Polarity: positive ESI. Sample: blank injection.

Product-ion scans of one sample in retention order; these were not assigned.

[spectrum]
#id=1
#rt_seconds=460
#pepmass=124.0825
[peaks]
100.9512 (3.2) | 107.0592 (3.1) | 110.9102 (2.5) | 113.9630 (6.6) | 114.0288 (3.4)
115.9603 (3.9) | 124.0856 (100.0)

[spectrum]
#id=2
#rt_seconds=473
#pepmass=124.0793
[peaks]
107.0566 (73.3) | 113.9593 (100.0) | 115.9619 (83.3)

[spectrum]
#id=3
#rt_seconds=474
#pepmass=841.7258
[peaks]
86.0942 (8.8) | 159.1405 (13.6) | 184.0715 (100.0) | 186.0758 (9.5) | 237.1038 (10.5)
279.0063 (12.2) | 324.2614 (7.8) | 371.2798 (11.9) | 553.2591 (7.5) | 641.3214 (8.8)
838.2526 (10.5) | 838.6885 (14.9) | 839.4887 (8.5) | 841.7220 (30.5)

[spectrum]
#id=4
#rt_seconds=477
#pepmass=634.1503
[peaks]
129.0141 (29.4) | 167.0322 (29.4) | 282.0536 (23.5) | 357.0575 (23.5) | 373.0902 (36.3)
459.0208 (25.5) | 469.0733 (24.5) | 497.2462 (26.5) | 533.4124 (30.4) | 536.3913 (28.4)
619.4082 (28.4) | 631.3784 (35.3) | 632.4230 (30.4) | 634.1440 (100.0)

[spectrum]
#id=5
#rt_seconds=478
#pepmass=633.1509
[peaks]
115.0807 (2.9) | 137.0619 (2.7) | 223.0623 (2.6) | 224.0641 (3.1) | 225.0562 (2.7)
266.0225 (2.4) | 356.0688 (5.0) | 357.0766 (5.2) | 371.1042 (3.5) | 372.1037 (6.4)
373.0919 (9.2) | 374.1026 (3.2) | 447.1086 (3.0) | 633.1480 (100.0)

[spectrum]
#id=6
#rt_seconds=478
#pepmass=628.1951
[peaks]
223.0645 (16.9) | 225.0425 (29.9) | 225.0621 (17.7) | 267.0024 (17.5) | 297.0865 (20.1)
299.0634 (27.0) | 355.0639 (39.9) | 356.0710 (32.0) | 371.1016 (100.0) | 372.1044 (25.1)
374.1006 (18.8) | 429.0850 (22.8) | 445.1151 (29.6) | 625.0466 (29.6)

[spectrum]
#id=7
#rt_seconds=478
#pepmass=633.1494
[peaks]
207.0303 (4.4) | 225.0595 (3.9) | 226.0410 (5.2) | 281.0445 (4.6) | 299.0627 (4.9)
301.0600 (3.4) | 355.0661 (4.7) | 357.0682 (4.2) | 361.0232 (3.4) | 372.0969 (6.1)
373.1017 (16.0) | 374.0922 (3.9) | 447.1159 (4.4) | 633.1494 (100.0)

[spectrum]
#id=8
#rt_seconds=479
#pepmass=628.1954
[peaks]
207.0336 (22.7) | 223.0614 (39.3) | 225.0395 (29.2) | 266.9996 (13.6) | 281.0504 (20.3)
285.0102 (17.4) | 297.0816 (13.0) | 299.0637 (25.4) | 355.0690 (52.1) | 356.0691 (23.3)
371.1017 (100.0) | 372.0956 (31.2) | 445.1343 (13.6) | 519.1439 (12.2)

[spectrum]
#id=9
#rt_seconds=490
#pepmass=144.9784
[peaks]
121.9649 (100.0) | 122.0418 (4.7) | 131.9580 (48.5) | 144.9810 (50.7)

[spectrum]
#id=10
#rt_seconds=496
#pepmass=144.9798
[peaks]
103.9535 (4.9) | 114.9559 (6.0) | 121.9648 (100.0) | 123.9496 (7.4) | 123.9654 (6.0)
131.9605 (55.8) | 144.9810 (52.4)

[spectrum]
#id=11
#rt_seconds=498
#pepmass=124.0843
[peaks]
83.0575 (3.4) | 102.9529 (2.3) | 107.0565 (2.9) | 115.9711 (4.6) | 124.0847 (100.0)

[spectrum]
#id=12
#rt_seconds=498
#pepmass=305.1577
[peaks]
161.0589 (6.7) | 162.9189 (6.5) | 163.9080 (5.2) | 164.0793 (4.2) | 170.0924 (8.0)
175.0360 (6.5) | 206.8349 (4.0) | 207.1310 (5.7) | 215.1004 (6.7) | 282.9861 (5.0)
288.9266 (5.0) | 305.1590 (100.0)

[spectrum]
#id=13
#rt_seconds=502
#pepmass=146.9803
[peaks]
123.9622 (100.0) | 133.9584 (31.5) | 134.9500 (4.2) | 146.9797 (47.5)

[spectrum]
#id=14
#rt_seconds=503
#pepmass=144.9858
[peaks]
90.9349 (3.3) | 92.9479 (3.3) | 121.9643 (100.0) | 122.9670 (8.7) | 123.9647 (3.2)
128.0716 (4.7) | 131.9601 (50.1) | 132.9601 (4.4) | 144.9825 (36.4)

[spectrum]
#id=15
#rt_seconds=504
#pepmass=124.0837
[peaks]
83.0530 (1.6) | 102.9962 (2.5) | 116.9577 (1.5) | 124.0850 (100.0)

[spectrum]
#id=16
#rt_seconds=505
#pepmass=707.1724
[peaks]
199.1305 (5.9) | 223.0612 (11.9) | 283.0693 (5.5) | 284.7120 (5.4) | 285.0106 (10.7)
299.0534 (7.9) | 300.0650 (5.7) | 356.0804 (7.2) | 371.0950 (5.5) | 372.1588 (6.7)
385.1788 (6.7) | 490.3430 (5.4) | 704.6401 (9.7) | 707.1693 (100.0)

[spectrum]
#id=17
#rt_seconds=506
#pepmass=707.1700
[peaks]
175.1415 (2.4) | 299.0632 (5.1) | 355.0632 (3.0) | 356.0653 (2.5) | 357.0759 (5.2)
371.1005 (3.8) | 372.0938 (2.8) | 373.0947 (11.2) | 374.1071 (2.4) | 430.0935 (2.8)
447.1258 (5.1) | 448.1251 (3.1) | 704.6234 (3.3) | 707.1695 (100.0)

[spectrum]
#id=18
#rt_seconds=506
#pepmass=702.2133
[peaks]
223.0661 (40.7) | 225.0418 (50.8) | 285.0101 (41.2) | 297.0801 (49.6) | 299.0639 (27.7)
342.0245 (27.3) | 355.0664 (92.9) | 356.0682 (29.0) | 371.1002 (100.0) | 372.0931 (47.1)
429.0964 (37.4) | 430.0833 (25.6) | 445.1224 (51.7) | 446.1164 (42.0)

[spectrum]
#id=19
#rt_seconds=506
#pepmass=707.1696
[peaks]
207.0322 (12.9) | 223.0702 (6.2) | 265.0150 (6.2) | 266.9973 (7.8) | 267.0279 (7.2)
300.0635 (6.7) | 355.0667 (12.0) | 356.0614 (8.7) | 357.0640 (8.5) | 371.1005 (14.9)
372.1024 (13.2) | 504.5045 (10.5) | 601.9086 (6.0) | 707.1659 (100.0)

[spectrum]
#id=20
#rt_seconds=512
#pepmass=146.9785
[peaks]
121.9677 (4.2) | 122.9659 (13.5) | 123.9635 (100.0) | 131.9641 (7.1) | 133.9579 (60.3)
146.9798 (51.6)

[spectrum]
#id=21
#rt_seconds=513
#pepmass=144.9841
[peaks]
103.9552 (7.9) | 121.9641 (100.0) | 122.9642 (3.4) | 126.0270 (4.6) | 131.9601 (44.2)
144.9817 (37.4)

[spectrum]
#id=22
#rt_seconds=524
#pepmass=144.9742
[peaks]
121.9645 (100.0) | 123.0967 (4.8) | 123.9626 (9.4) | 131.9604 (45.8) | 132.9626 (4.1)
133.9575 (3.9)

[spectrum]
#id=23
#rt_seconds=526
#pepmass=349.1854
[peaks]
98.9835 (6.5) | 167.9921 (4.9) | 214.0738 (5.4) | 308.9840 (6.5) | 347.1302 (12.7)
347.1527 (14.4) | 347.2038 (6.2) | 347.3092 (4.6) | 349.1844 (100.0)

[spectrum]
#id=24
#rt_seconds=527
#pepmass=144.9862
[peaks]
121.9646 (100.0) | 122.9679 (4.6) | 123.9606 (4.9) | 131.9586 (32.2)

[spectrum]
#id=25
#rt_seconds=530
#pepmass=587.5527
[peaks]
80.9441 (8.8) | 121.0974 (7.8) | 123.0790 (8.1) | 160.0742 (8.8) | 226.8995 (7.8)
232.1053 (9.4) | 266.9289 (9.8) | 441.8164 (9.1) | 494.0016 (10.1) | 558.0235 (24.1)
584.4315 (11.1) | 585.4388 (14.3) | 586.0478 (28.7) | 587.5530 (100.0)

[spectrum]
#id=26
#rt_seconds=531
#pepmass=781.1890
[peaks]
174.1270 (5.8) | 223.0627 (7.3) | 266.9986 (5.8) | 268.9917 (8.2) | 301.0614 (9.1)
356.0688 (6.8) | 357.0637 (13.5) | 371.1008 (11.1) | 372.0999 (9.3) | 373.0988 (6.0)
429.0953 (10.2) | 431.0850 (5.8) | 777.3448 (6.4) | 781.1937 (100.0)

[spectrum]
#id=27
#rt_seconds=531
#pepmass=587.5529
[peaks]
190.9056 (4.8) | 248.8563 (5.5) | 254.9312 (4.8) | 333.1779 (4.6) | 417.7643 (5.9)
445.2478 (6.1) | 505.9951 (4.8) | 558.3627 (6.2) | 559.0266 (6.2) | 582.0690 (5.5)
585.2949 (5.5) | 585.4101 (8.5) | 586.0486 (15.6) | 587.5463 (100.0)

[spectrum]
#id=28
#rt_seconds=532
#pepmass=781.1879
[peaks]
177.1183 (8.6) | 195.8201 (10.9) | 225.0439 (11.8) | 262.1027 (9.5) | 267.0045 (16.7)
283.0487 (11.5) | 284.0578 (8.4) | 301.0610 (8.6) | 301.2054 (10.1) | 343.0033 (8.4)
357.0673 (10.9) | 372.1061 (9.5) | 445.1207 (11.5) | 781.1920 (100.0)

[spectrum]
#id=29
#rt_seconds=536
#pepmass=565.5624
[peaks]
281.2964 (12.6) | 282.2800 (52.5) | 283.2844 (8.2) | 299.3068 (14.5) | 300.3033 (3.6)
309.3256 (12.8) | 310.3103 (47.5) | 311.3133 (7.0) | 327.3387 (16.6) | 328.3333 (7.2)
358.7588 (1.9) | 563.3609 (2.4) | 563.5787 (2.1) | 565.5649 (100.0)

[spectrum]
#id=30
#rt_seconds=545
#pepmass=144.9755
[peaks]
121.9642 (100.0) | 123.9618 (7.6) | 131.9596 (46.3) | 133.9600 (3.8)

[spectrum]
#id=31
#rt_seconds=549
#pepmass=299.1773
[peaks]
119.0516 (5.4) | 129.9915 (9.3) | 159.1136 (5.1) | 254.1713 (6.9) | 297.1221 (5.4)
299.1812 (100.0)

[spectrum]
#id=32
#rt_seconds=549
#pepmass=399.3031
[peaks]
113.0675 (7.7) | 115.9591 (14.7) | 197.0697 (6.3) | 229.8949 (7.7) | 229.9229 (8.0)
233.1458 (8.0) | 237.0914 (7.0) | 242.8445 (6.7) | 247.0707 (7.7) | 271.0962 (6.3)
305.3186 (6.3) | 309.1806 (8.0) | 377.9957 (12.7) | 399.3087 (100.0)

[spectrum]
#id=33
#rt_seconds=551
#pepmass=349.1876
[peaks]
138.1010 (7.3) | 220.9788 (6.3) | 235.1536 (5.9) | 333.1527 (7.3) | 333.2413 (7.6)
347.1084 (7.9) | 349.1839 (100.0)

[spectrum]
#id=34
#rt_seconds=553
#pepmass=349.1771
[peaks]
79.0543 (6.8) | 89.0614 (3.9) | 98.9801 (4.3) | 106.0448 (7.5) | 107.0830 (5.3)
168.1116 (4.8) | 231.0647 (3.9) | 262.1368 (6.5) | 277.0608 (4.1) | 294.1588 (6.0)
305.1716 (5.6) | 312.0237 (5.1) | 347.1915 (8.5) | 349.1806 (100.0)

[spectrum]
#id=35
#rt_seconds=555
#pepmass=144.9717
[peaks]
121.9646 (100.0) | 123.9643 (8.3) | 131.9610 (36.6) | 132.9618 (3.0)

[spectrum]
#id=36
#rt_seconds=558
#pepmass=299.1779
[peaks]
89.0579 (8.0) | 132.0872 (7.7) | 192.1889 (7.3) | 210.0160 (8.0) | 221.0500 (6.1)
221.1179 (5.4) | 251.9070 (6.7) | 253.1767 (15.0) | 254.2835 (8.6) | 275.8857 (9.3)
297.1318 (8.9) | 299.1821 (100.0)

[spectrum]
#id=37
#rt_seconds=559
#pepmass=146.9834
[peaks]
105.9522 (4.5) | 123.9628 (100.0) | 133.9573 (21.0) | 146.9812 (32.6)

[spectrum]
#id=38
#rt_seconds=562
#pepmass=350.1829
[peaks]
98.9802 (50.0) | 181.0910 (100.0) | 189.8737 (61.1) | 193.0869 (61.1) | 218.9736 (77.8)
231.0993 (50.0) | 276.1472 (63.9) | 303.1544 (63.9) | 333.1874 (63.9)

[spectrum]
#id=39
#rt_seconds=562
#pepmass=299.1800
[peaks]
97.1059 (7.8) | 169.0352 (12.1) | 187.9835 (5.5) | 230.1332 (7.5) | 241.1699 (7.2)
253.1797 (7.2) | 256.2618 (6.5) | 279.2309 (7.2) | 281.2454 (5.2) | 283.1763 (7.5)
297.1282 (8.1) | 299.1808 (100.0)

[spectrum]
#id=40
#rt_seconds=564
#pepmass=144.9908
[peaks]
121.9639 (100.0) | 131.9582 (42.7) | 133.9595 (3.3)

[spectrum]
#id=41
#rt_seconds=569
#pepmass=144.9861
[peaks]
121.9643 (100.0) | 122.9631 (3.2) | 123.9639 (3.3) | 131.9600 (40.6)

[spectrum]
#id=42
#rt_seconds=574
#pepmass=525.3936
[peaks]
165.0627 (10.1) | 165.1633 (9.8) | 173.0757 (8.4) | 188.9046 (23.9) | 190.9000 (74.4)
192.8979 (7.7) | 211.0836 (8.1) | 235.1265 (9.8) | 289.2467 (12.8) | 295.1148 (13.5)
442.3520 (8.8) | 481.2129 (10.8) | 522.5853 (9.1) | 525.3918 (100.0)

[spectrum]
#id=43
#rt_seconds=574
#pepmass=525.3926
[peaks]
132.9863 (9.0) | 159.0789 (9.0) | 190.8760 (8.0) | 190.8997 (42.8) | 253.1318 (9.0)
265.1045 (12.7) | 338.2196 (8.0) | 355.8585 (9.4) | 452.1975 (9.4) | 481.0552 (10.4)
522.5951 (8.4) | 523.2949 (19.4) | 523.6041 (14.4) | 525.3934 (100.0)

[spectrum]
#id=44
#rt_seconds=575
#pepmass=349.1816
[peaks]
140.9872 (4.8) | 251.1702 (4.3) | 305.0564 (10.4) | 307.0676 (4.3) | 347.1646 (5.8)
347.1923 (7.0) | 349.1835 (100.0)

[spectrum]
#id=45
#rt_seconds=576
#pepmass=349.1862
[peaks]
98.9814 (5.5) | 118.9653 (5.3) | 151.0913 (4.3) | 165.0731 (5.3) | 214.1068 (5.5)
233.1415 (4.7) | 235.0995 (3.6) | 286.0758 (4.3) | 305.1783 (6.0) | 347.1657 (9.0)
347.2275 (5.3) | 349.1844 (100.0)

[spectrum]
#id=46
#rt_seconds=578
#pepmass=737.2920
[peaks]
137.1088 (7.8) | 175.1300 (8.1) | 192.9974 (7.8) | 267.1676 (9.3) | 290.9860 (7.1)
333.2093 (7.1) | 457.2387 (9.8) | 569.3793 (100.0) | 570.3772 (34.5) | 570.9649 (8.3)
573.0141 (7.6) | 728.5182 (8.3) | 734.6999 (8.6) | 735.4638 (13.6)

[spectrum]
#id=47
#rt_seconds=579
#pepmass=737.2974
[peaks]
81.0273 (6.2) | 101.0934 (8.5) | 196.1396 (9.8) | 251.0830 (6.7) | 280.8587 (7.7)
519.2933 (7.5) | 521.2960 (6.9) | 547.4171 (6.7) | 567.1861 (6.7) | 569.3795 (100.0)
570.3792 (26.2) | 668.1387 (10.5) | 723.0922 (6.4) | 734.1818 (6.9)

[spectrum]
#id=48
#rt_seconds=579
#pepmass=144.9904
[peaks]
121.9424 (3.2) | 121.9645 (100.0) | 123.9610 (9.9) | 131.9602 (48.6)

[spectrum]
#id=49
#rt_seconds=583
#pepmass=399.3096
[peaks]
80.9429 (8.0) | 123.0882 (14.5) | 142.9886 (8.9) | 151.9798 (8.6) | 154.9676 (7.4)
159.9707 (8.0) | 209.0636 (7.4) | 247.9334 (8.6) | 254.9225 (7.4) | 304.3057 (7.7)
329.9767 (8.6) | 373.1645 (10.1) | 397.3253 (7.7) | 399.3069 (100.0)

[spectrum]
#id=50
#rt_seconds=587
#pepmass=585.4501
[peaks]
80.9445 (13.2) | 90.9670 (6.2) | 113.0572 (7.5) | 163.0673 (11.9) | 173.0773 (9.5)
190.9034 (6.4) | 247.0927 (6.8) | 276.0745 (8.4) | 284.2708 (6.4) | 558.0312 (8.8)
582.7359 (7.3) | 583.2595 (7.9) | 583.3011 (9.0) | 585.4520 (100.0)

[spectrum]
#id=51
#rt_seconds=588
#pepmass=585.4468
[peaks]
117.0916 (1.7) | 121.1012 (1.6) | 151.0724 (1.9) | 198.9744 (1.9) | 220.9789 (1.7)
223.0994 (1.9) | 241.9838 (1.8) | 275.1660 (3.2) | 473.9928 (2.3) | 548.1888 (2.2)
558.0167 (4.9) | 583.2645 (2.6) | 583.3127 (2.0) | 585.4470 (100.0)

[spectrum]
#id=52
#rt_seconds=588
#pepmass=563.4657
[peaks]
109.1006 (20.6) | 170.0657 (13.2) | 177.0910 (10.8) | 209.1160 (69.9) | 210.1227 (17.6)
217.0986 (13.9) | 237.1116 (100.0) | 238.1185 (15.2) | 282.2821 (14.2) | 293.1790 (30.4)
508.4088 (12.8) | 560.5393 (16.2) | 561.4455 (11.8) | 563.4589 (39.9)

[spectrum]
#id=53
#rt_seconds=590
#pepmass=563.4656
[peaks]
97.0606 (15.8) | 209.1192 (30.3) | 237.1135 (100.0) | 238.1202 (16.5) | 293.1765 (61.6)
395.1295 (8.7) | 398.7949 (10.0) | 440.1421 (8.4) | 489.4076 (8.4) | 507.3964 (20.3)
508.4332 (11.0) | 560.5243 (11.3) | 561.3870 (10.0) | 563.4644 (51.6)

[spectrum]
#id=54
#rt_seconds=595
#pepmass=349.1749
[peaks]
121.9641 (93.9) | 166.9734 (66.6) | 197.0431 (57.6) | 217.0472 (84.9) | 266.9570 (51.5)
275.0882 (51.5) | 282.7867 (60.6) | 333.2307 (60.6) | 347.1461 (63.6) | 347.1799 (100.0)

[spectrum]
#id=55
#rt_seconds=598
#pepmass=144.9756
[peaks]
103.9564 (4.1) | 121.9648 (100.0) | 131.9601 (35.6) | 133.9589 (6.7) | 144.9784 (21.3)

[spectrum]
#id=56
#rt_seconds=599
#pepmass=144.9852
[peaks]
121.9641 (100.0) | 131.9604 (33.3)

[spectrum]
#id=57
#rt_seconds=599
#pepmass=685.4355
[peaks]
106.9624 (4.3) | 108.0835 (4.8) | 188.9029 (4.3) | 190.8985 (7.3) | 191.0684 (4.8)
258.9341 (4.4) | 289.1479 (5.3) | 315.1965 (4.4) | 349.1935 (5.3) | 415.9388 (4.3)
515.3187 (4.6) | 609.2742 (4.8) | 683.3334 (4.4) | 685.4399 (100.0)

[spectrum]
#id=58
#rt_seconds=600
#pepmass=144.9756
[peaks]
121.9643 (100.0) | 131.9600 (37.0) | 133.9563 (4.3)

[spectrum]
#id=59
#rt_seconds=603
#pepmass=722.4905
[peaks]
383.1326 (3.4) | 439.2108 (8.0) | 440.2078 (4.1) | 495.2690 (6.5) | 551.3304 (6.2)
607.3918 (13.1) | 608.3990 (5.5) | 663.4541 (13.3) | 664.4557 (8.8) | 685.4369 (100.0)
686.4377 (19.4)

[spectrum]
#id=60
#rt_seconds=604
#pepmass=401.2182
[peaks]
117.9563 (14.8) | 278.0801 (15.8) | 344.6660 (16.5) | 352.6793 (80.4) | 353.1781 (44.0)
353.6741 (23.4) | 354.1727 (18.6) | 357.9977 (16.5) | 368.0014 (33.6) | 378.0025 (22.9)
378.9996 (12.0) | 389.7108 (14.0) | 399.2146 (17.3) | 399.3086 (100.0)

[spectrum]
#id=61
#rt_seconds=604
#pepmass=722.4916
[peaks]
327.0725 (4.1) | 383.1484 (4.1) | 439.2003 (8.8) | 495.2651 (10.7) | 496.2760 (4.6)
551.3300 (8.8) | 552.3205 (3.7) | 607.3872 (8.1) | 663.4484 (18.9) | 664.4529 (8.5)
685.4357 (100.0) | 686.4402 (41.1)

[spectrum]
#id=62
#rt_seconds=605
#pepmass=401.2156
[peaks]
97.0653 (11.2) | 115.9649 (10.7) | 117.9568 (17.4) | 262.0221 (9.1) | 279.0935 (9.8)
352.6795 (100.0) | 353.1832 (40.6) | 353.6763 (58.3) | 354.1784 (43.2) | 358.0120 (13.4)
360.1950 (19.1) | 377.9965 (48.4) | 389.7147 (20.0) | 399.3111 (68.0)

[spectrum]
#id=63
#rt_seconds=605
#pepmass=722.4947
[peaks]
327.0757 (7.2) | 383.1389 (6.7) | 439.2043 (7.9) | 440.2012 (3.6) | 495.2631 (13.0)
496.2740 (3.5) | 551.3246 (13.6) | 607.3892 (11.9) | 608.4087 (6.4) | 663.4579 (16.8)
664.4623 (8.0) | 685.4386 (100.0) | 686.4421 (25.7)

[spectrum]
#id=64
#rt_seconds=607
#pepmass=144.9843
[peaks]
121.9644 (100.0) | 131.9608 (31.1) | 144.9806 (44.3)

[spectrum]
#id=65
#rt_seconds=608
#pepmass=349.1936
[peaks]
99.0768 (41.3) | 103.0371 (52.2) | 123.0404 (50.0) | 133.9729 (43.5) | 145.0649 (60.9)
151.0487 (50.0) | 189.1590 (39.1) | 192.0744 (37.0) | 197.0825 (63.0) | 324.9716 (52.2)
347.1841 (100.0)

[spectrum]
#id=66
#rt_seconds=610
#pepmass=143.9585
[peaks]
121.9646 (100.0) | 131.9595 (36.5)

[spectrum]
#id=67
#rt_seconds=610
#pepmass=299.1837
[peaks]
101.0539 (5.5) | 115.9629 (6.5) | 129.0905 (7.3) | 151.1290 (6.5) | 217.0113 (5.5)
236.9809 (9.4) | 240.0953 (5.7) | 252.0717 (5.0) | 281.1707 (6.0) | 282.1419 (5.0)
296.7587 (5.2) | 297.1633 (11.7) | 297.2339 (5.7) | 299.1795 (100.0)

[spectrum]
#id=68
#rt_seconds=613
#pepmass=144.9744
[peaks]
121.9645 (100.0) | 123.9625 (6.4) | 131.9600 (48.9) | 133.9579 (3.4)

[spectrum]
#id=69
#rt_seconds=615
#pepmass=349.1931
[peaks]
140.9739 (28.8) | 168.9683 (57.6) | 191.0699 (30.5) | 197.9337 (52.6) | 238.1178 (39.0)
275.1122 (40.7) | 283.1586 (49.2) | 293.1677 (28.8) | 308.2067 (78.0) | 347.1783 (100.0)

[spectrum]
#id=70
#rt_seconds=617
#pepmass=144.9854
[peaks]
121.9644 (100.0) | 131.9595 (53.8)

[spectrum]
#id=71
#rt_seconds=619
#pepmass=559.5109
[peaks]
115.9700 (6.2) | 209.9109 (5.3) | 217.1060 (5.5) | 220.0867 (6.8) | 233.0721 (5.5)
253.1035 (5.5) | 281.2879 (10.0) | 286.9928 (7.5) | 295.1453 (6.2) | 297.1482 (5.1)
386.9462 (5.1) | 427.2073 (8.7) | 478.9876 (6.0) | 559.5167 (100.0)

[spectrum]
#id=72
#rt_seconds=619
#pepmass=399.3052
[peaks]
115.9632 (30.0) | 184.0362 (7.3) | 197.0789 (8.1) | 237.1101 (10.5) | 266.9197 (8.9)
287.1261 (8.1) | 324.0555 (8.4) | 326.9861 (8.4) | 357.9836 (8.4) | 377.9973 (13.0)
383.3348 (10.3) | 393.9638 (7.8) | 397.2992 (9.5) | 399.3095 (100.0)

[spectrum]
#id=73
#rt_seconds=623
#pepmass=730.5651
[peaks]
99.0776 (33.3) | 158.9563 (35.8) | 241.1030 (33.3) | 261.0219 (42.0) | 395.1331 (34.6)
421.2224 (34.6) | 438.7978 (53.1) | 465.2462 (40.7) | 677.8173 (59.2) | 686.4438 (70.4)
687.9709 (34.6) | 727.1841 (39.5) | 727.9923 (39.5) | 728.2606 (100.0)

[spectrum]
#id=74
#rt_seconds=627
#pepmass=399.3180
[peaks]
81.0596 (64.7) | 157.0046 (64.7) | 164.9585 (61.8) | 226.9883 (67.6) | 229.9081 (73.5)
252.9702 (73.5) | 255.1680 (70.6) | 263.9504 (79.4) | 295.1844 (82.3) | 343.0327 (64.7)
377.9987 (82.3) | 386.8359 (94.1) | 392.1883 (64.7) | 397.2034 (100.0)

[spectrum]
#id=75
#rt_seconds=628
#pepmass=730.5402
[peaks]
185.0758 (11.0) | 191.1410 (14.3) | 244.1617 (12.5) | 319.1868 (9.9) | 409.7628 (9.9)
438.2779 (10.3) | 462.0666 (9.9) | 567.8530 (11.0) | 685.4262 (18.3) | 686.4282 (24.9)
687.4368 (31.1) | 710.8233 (10.6) | 718.2657 (10.6) | 730.5378 (100.0)

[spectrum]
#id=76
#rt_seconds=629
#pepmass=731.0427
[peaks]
173.0749 (7.9) | 243.1656 (8.2) | 271.1540 (7.6) | 495.5592 (7.6) | 682.0403 (7.4)
686.4332 (15.0) | 687.4422 (8.5) | 727.3344 (8.7) | 727.4653 (10.1) | 727.8245 (10.1)
727.9889 (7.4) | 729.1655 (7.9) | 729.4943 (7.6) | 731.0438 (100.0)

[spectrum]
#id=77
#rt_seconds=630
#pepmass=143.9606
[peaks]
108.9487 (3.6) | 114.9539 (10.8) | 117.9806 (3.6) | 121.9652 (100.0) | 122.9568 (3.3)
131.9596 (40.9) | 132.9566 (3.2)
